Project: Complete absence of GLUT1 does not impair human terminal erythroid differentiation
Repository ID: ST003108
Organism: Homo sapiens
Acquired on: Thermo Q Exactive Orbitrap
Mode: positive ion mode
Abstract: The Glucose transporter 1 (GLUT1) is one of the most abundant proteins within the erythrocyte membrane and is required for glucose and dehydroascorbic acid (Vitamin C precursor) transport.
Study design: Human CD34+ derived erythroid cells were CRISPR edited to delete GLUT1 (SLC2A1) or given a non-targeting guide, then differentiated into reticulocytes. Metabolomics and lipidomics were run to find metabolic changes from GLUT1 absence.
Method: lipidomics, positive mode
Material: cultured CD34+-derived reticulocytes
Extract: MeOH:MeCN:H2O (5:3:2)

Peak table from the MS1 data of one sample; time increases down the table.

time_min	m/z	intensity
2.54	866.5884	4.3e4
2.54	747.5696	3.1e4
2.56	361.2735	1.6e5
2.56	590.4775	1.4e5
2.56	784.5469	1.2e5
2.56	631.5041	1.1e5
2.56	770.5681	1.1e5
2.56	706.5007	7.7e4
2.56	780.5517	6.6e4
2.56	810.5619	5.3e4
2.56	373.2330	3.2e4
2.56	265.1433	3.1e4
2.56	452.3945	2.6e4
2.56	246.1372	2.6e4
2.59	782.5684	1.3e5
2.59	765.5245	3.8e4
2.59	181.1698	2.7e4
2.61	441.2970	8.7e4
2.61	134.1176	3.2e4
2.61	195.1380	3.2e4
2.63	463.3778	1.4e5
2.63	734.5325	1.3e5
2.63	856.5099	9.3e4
2.63	797.5299	6.3e4
2.63	772.5832	6.1e4
2.63	780.5169	5.7e4
2.63	623.5714	5.1e4
2.63	275.1642	2.9e4
2.65	445.3670	1.0e5
2.65	974.6561	8.0e4
2.65	722.5094	7.7e4
2.65	791.5971	5.2e4
2.65	859.5302	4.6e4
2.65	763.6022	4.4e4
2.65	431.2749	3.7e4
2.65	283.1747	3.1e4
2.65	149.0596	2.8e4
2.65	309.2269	2.8e4
2.65	359.2173	2.5e4
2.67	790.5579	1.4e5
2.67	827.6617	9.4e4
2.67	850.5939	4.2e4
2.67	395.4105	4.1e4
2.67	225.1596	3.4e4
2.69	491.3842	1.3e5
2.69	962.7057	1.0e5
2.69	760.5124	7.1e4
2.69	365.3050	4.3e4
2.69	852.6091	3.7e4
2.69	517.3119	2.8e4
2.71	601.5174	1.2e5
2.71	219.1742	1.0e5
2.74	370.3547	1.5e5
2.74	788.6149	9.8e4
2.74	607.5774	6.4e4
2.74	769.6077	5.8e4
2.74	180.1018	5.0e4
2.74	459.3052	3.1e4
2.74	139.0753	2.7e4
2.76	728.5215	1.6e5
2.76	679.5624	6.4e4
2.76	828.6645	4.7e4
2.76	261.1802	4.6e4
2.76	181.1222	3.5e4
2.76	213.1483	3.0e4
2.76	267.1589	2.8e4
2.76	405.2591	2.8e4
2.78	707.4538	1.3e5
2.78	469.3286	4.4e4
2.78	415.2435	3.7e4
2.78	147.1572	3.1e4
2.78	251.1852	2.9e4
2.80	773.6391	1.7e5
2.80	736.4892	1.6e5
2.80	341.3045	1.4e5
2.80	425.3619	1.4e5
2.80	483.4154	1.3e5
2.80	665.6185	8.3e4
2.80	417.2593	5.6e4
2.80	433.2543	4.7e4
2.80	473.2857	4.3e4
2.80	377.2283	4.0e4
2.80	389.2279	3.8e4
2.80	170.1650	3.8e4
2.80	184.1807	3.7e4
2.80	274.2737	3.1e4
2.80	547.3225	2.8e4
2.80	184.1695	2.6e4
2.82	461.3613	6.7e4
2.82	649.4014	4.0e4
2.82	512.4155	3.9e4
2.84	852.5064	4.9e4
2.89	753.6143	1.2e5
2.89	688.4907	8.3e4
2.89	1265.8150	4.6e4
2.91	159.0414	5.3e4
2.93	704.2111	5.0e4
2.93	889.5740	4.8e4
2.93	468.3892	3.6e4
2.95	1255.8303	1.2e5
2.95	901.6955	9.6e4
2.97	743.6058	1.7e5
2.99	522.5966	1.3e5
3.03	878.6677	1.5e5
3.03	806.6026	1.1e5
3.03	159.0327	8.6e4
3.05	714.5807	9.4e4
3.05	186.0794	5.6e4
3.05	260.0563	4.0e4
3.07	741.5604	5.0e4
3.07	221.1232	3.8e4
3.10	473.2642	4.6e4
3.10	355.0690	4.5e4
3.10	204.1136	4.3e4
3.10	154.1200	3.9e4
3.12	611.5389	1.1e5
3.12	217.1047	9.8e4
3.12	260.1536	5.6e4
3.12	157.9745	5.2e4
3.12	184.1807	4.9e4
3.12	436.3414	3.6e4
3.12	617.1797	3.4e4
3.12	473.2887	3.3e4
3.12	468.3899	3.3e4
3.12	241.0254	2.6e4
3.12	399.2492	2.5e4
3.14	260.1167	1.7e5
3.14	158.9723	9.5e4
3.14	864.6435	5.0e4
3.14	261.1802	5.0e4
3.14	218.0699	4.8e4
3.14	245.1397	2.9e4
3.14	161.0658	2.8e4
3.16	202.0923	8.8e4
3.16	205.1103	5.4e4
3.16	219.1268	3.7e4
3.16	140.9957	2.8e4
3.18	685.2039	1.7e5
3.18	841.6499	6.4e4
3.18	802.5687	6.3e4
3.18	177.0434	4.5e4
3.18	244.0605	4.3e4
3.18	155.9953	3.7e4
3.18	247.1136	3.5e4
3.18	158.0489	2.9e4
3.18	177.0799	2.9e4
3.20	279.1479	7.3e4
3.20	261.1308	5.9e4
3.20	263.0915	5.7e4
3.20	273.1671	5.1e4
3.20	200.0956	4.8e4
3.20	176.9831	3.6e4
3.23	414.2696	4.8e4
3.23	218.1064	4.0e4
3.23	175.0642	3.4e4
3.23	201.9756	3.0e4
3.25	826.6641	1.3e5
3.25	466.1450	4.2e4
3.25	221.2223	3.9e4
3.25	237.1375	2.4e4
3.27	203.0339	4.8e4
3.27	217.1113	3.8e4
3.27	222.0649	2.8e4
3.27	220.0941	2.7e4
3.27	355.0699	1.9e4
3.29	484.1556	7.0e4
3.31	198.0802	2.3e4
3.33	261.0881	3.4e4
3.33	526.2030	2.5e4
3.36	175.9547	2.8e4
3.38	601.4866	6.3e4
3.38	197.0220	3.8e4
3.38	262.1499	3.7e4
3.38	1116.2424	2.1e4
3.38	128.1071	1.8e4
3.40	183.0099	4.5e4
3.40	500.1294	2.8e4
3.40	182.0220	2.7e4
3.40	236.0121	2.5e4
3.40	478.1385	2.0e4
3.42	236.0725	3.9e4
3.42	982.2783	3.4e4
3.42	216.9813	3.0e4
3.42	180.0452	2.8e4
3.42	237.2213	2.2e4
3.44	757.6485	1.1e5
3.44	267.2319	1.8e4
3.47	363.1565	4.7e4
3.47	738.5909	2.6e4
3.49	423.2138	1.1e5
3.49	457.1369	3.6e4
3.49	204.9951	3.0e4
3.49	675.5434	2.7e4
3.49	200.0043	2.2e4
3.49	512.4154	2.2e4
3.49	259.1904	1.9e4
3.51	453.2246	3.6e4
3.51	439.1881	2.8e4
3.53	489.2246	1.4e5
3.53	265.2162	2.3e4
3.53	309.2059	2.2e4
3.55	415.1517	1.2e5
3.55	483.2718	1.2e5
3.55	660.6140	8.4e4
3.55	699.6489	2.9e4
3.55	424.2179	2.6e4
3.55	224.0259	2.6e4
3.55	237.0407	2.4e4
3.57	457.1984	6.0e4
3.57	499.2454	2.8e4
3.60	471.2141	4.9e4
3.60	804.7103	2.8e4
3.62	397.1410	8.6e4
3.62	674.6294	5.7e4
3.62	727.6812	5.6e4
3.62	490.2281	4.6e4
3.62	704.5784	3.5e4
3.62	441.1886	3.3e4
3.62	531.2722	3.1e4
3.62	423.1775	2.6e4
3.64	442.2282	6.3e4
3.64	226.1800	3.1e4
3.64	261.1484	3.0e4
3.64	416.1553	2.9e4
3.64	806.5682	2.9e4
3.64	435.1418	2.3e4
3.66	769.6729	7.4e4
3.66	369.3517	2.3e4
3.66	281.1377	2.1e4
3.66	507.2852	1.9e4
3.66	139.0389	1.9e4
3.68	379.1304	3.4e4
3.68	966.7502	3.0e4
3.68	740.5218	2.4e4
3.71	163.1481	2.3e4
3.71	283.1751	2.3e4
3.73	219.1743	3.0e4
3.75	376.2317	3.4e4
3.75	1195.8205	3.1e4
3.75	252.1310	2.6e4
3.75	277.2161	2.4e4
3.77	325.2008	4.4e4
3.77	215.1642	3.2e4
3.77	288.2532	3.0e4
3.77	283.1902	2.7e4
3.77	189.0909	2.6e4
3.77	502.3733	2.5e4
3.77	182.1176	2.4e4
3.77	460.2897	2.4e4
3.77	391.2575	2.4e4
3.77	282.2790	2.2e4
3.77	239.2005	2.2e4
3.77	512.4150	2.1e4
3.77	237.2211	2.0e4
3.79	461.2893	1.4e5
3.79	492.4046	9.7e4
3.79	642.3421	7.8e4
3.79	163.0753	6.5e4
3.79	559.4931	4.8e4
3.79	420.3186	4.0e4
3.79	251.0467	3.9e4
3.79	311.1851	3.7e4
3.79	420.2637	3.5e4
3.79	448.9783	3.5e4
3.79	151.0965	2.6e4
3.79	263.2369	2.5e4
3.79	178.1226	2.5e4
3.79	270.1698	2.4e4
3.81	173.0961	8.4e4
3.81	363.2527	4.1e4
3.81	311.2943	3.3e4
3.81	218.9432	2.9e4
3.81	277.1798	2.8e4
3.81	530.9815	2.7e4
3.81	321.2058	2.7e4
3.81	180.1382	2.3e4
3.81	259.1903	2.3e4
3.81	265.2160	2.2e4
3.84	170.1732	8.5e4
3.84	225.1961	8.3e4
3.84	197.1173	5.2e4
3.84	366.9754	2.8e4
3.84	165.1274	2.8e4
3.84	315.1802	2.8e4
3.84	213.1848	2.5e4
3.84	194.1540	2.4e4
3.84	173.1172	2.1e4
3.86	479.3924	9.1e4
3.86	490.3163	4.9e4
3.86	175.1117	4.3e4
3.86	253.1798	3.7e4
3.86	157.0859	3.6e4
3.86	309.1694	3.1e4
3.86	464.9523	3.0e4
3.86	316.2119	2.5e4
3.86	260.1486	2.2e4
3.86	479.2838	2.2e4
3.86	425.3624	2.1e4
3.88	257.1386	3.4e4
3.88	323.1850	3.2e4
3.88	151.1117	3.2e4
3.90	267.1590	6.4e4
3.90	348.2014	4.3e4
3.90	201.1121	4.1e4
3.90	186.9951	4.0e4
3.90	285.1695	3.7e4
3.90	207.1380	3.2e4
3.90	213.1594	2.7e4
3.90	396.1749	2.3e4
3.90	250.1437	2.1e4
3.92	284.9722	1.2e5
3.92	574.3161	8.2e4
3.92	339.3451	8.2e4
3.92	156.1576	7.1e4
3.92	300.9461	4.8e4
3.92	149.0597	4.5e4
3.92	202.9692	4.5e4
3.92	433.3309	4.2e4
3.92	301.1646	3.1e4
3.92	136.9401	3.0e4
3.92	353.3413	2.8e4
3.92	327.1801	2.7e4
3.92	546.3992	2.6e4
3.92	241.1070	2.5e4
3.92	263.1639	2.5e4
3.92	184.1332	2.3e4
3.92	193.1587	2.2e4
3.92	212.1645	2.1e4
3.92	601.4867	1.8e4
3.95	431.2426	1.5e5
3.95	170.1539	1.1e5
3.95	420.2458	9.4e4
3.95	179.1066	6.3e4
3.95	357.2786	6.0e4
3.95	198.1488	5.4e4
3.95	155.1066	5.2e4
3.95	297.1695	4.1e4
3.95	177.1273	4.1e4
3.95	493.2582	4.0e4
3.95	341.1959	3.9e4
3.95	418.2458	3.1e4
3.95	167.0703	2.9e4
3.95	285.2423	2.8e4
3.95	311.2214	2.4e4
3.95	762.4572	2.4e4
3.95	401.1953	2.3e4
3.95	254.1749	2.3e4
3.97	448.2689	1.7e5
3.97	412.1880	8.2e4
3.97	221.1172	4.2e4
3.97	225.1124	3.4e4
3.97	227.0831	3.3e4
3.97	306.1546	3.2e4
3.97	546.9551	2.4e4
3.97	297.0822	2.3e4
3.99	299.1640	8.9e4
3.99	215.1279	4.9e4
3.99	223.1328	4.8e4
3.99	575.3196	3.5e4
3.99	163.1117	3.4e4
3.99	281.2474	3.3e4
3.99	243.1231	3.2e4
3.99	149.0961	2.9e4
3.99	339.1800	2.8e4
3.99	414.1851	2.7e4
3.99	132.1432	2.0e4
4.01	198.1852	4.2e4
4.01	355.2841	2.6e4
4.01	153.0546	2.5e4
4.01	374.2319	2.3e4
4.01	149.1325	2.2e4
4.01	273.1330	2.1e4
4.03	390.2120	3.3e4
4.03	433.0045	2.5e4
4.03	208.1332	2.1e4
4.05	486.2755	7.6e4
4.05	307.1902	3.1e4
4.05	454.2354	2.5e4
4.05	210.1128	2.1e4
4.05	364.1964	2.0e4
4.08	396.2283	1.3e5
4.08	478.2804	8.8e4
4.08	660.3525	7.6e4
4.08	394.1796	6.5e4
4.08	193.1223	6.1e4
4.08	255.1590	4.5e4
4.08	299.2580	3.8e4
4.08	214.1437	3.4e4
4.08	448.2538	2.8e4
4.08	679.3662	2.7e4
4.08	484.3839	2.4e4
4.08	590.4258	2.2e4
4.08	234.1488	2.0e4
4.10	341.1746	9.3e4
4.10	229.1434	5.8e4
4.10	374.2171	3.4e4
4.10	734.3891	3.2e4
4.10	401.2316	3.1e4
4.10	239.2006	2.3e4
4.10	394.2488	2.3e4
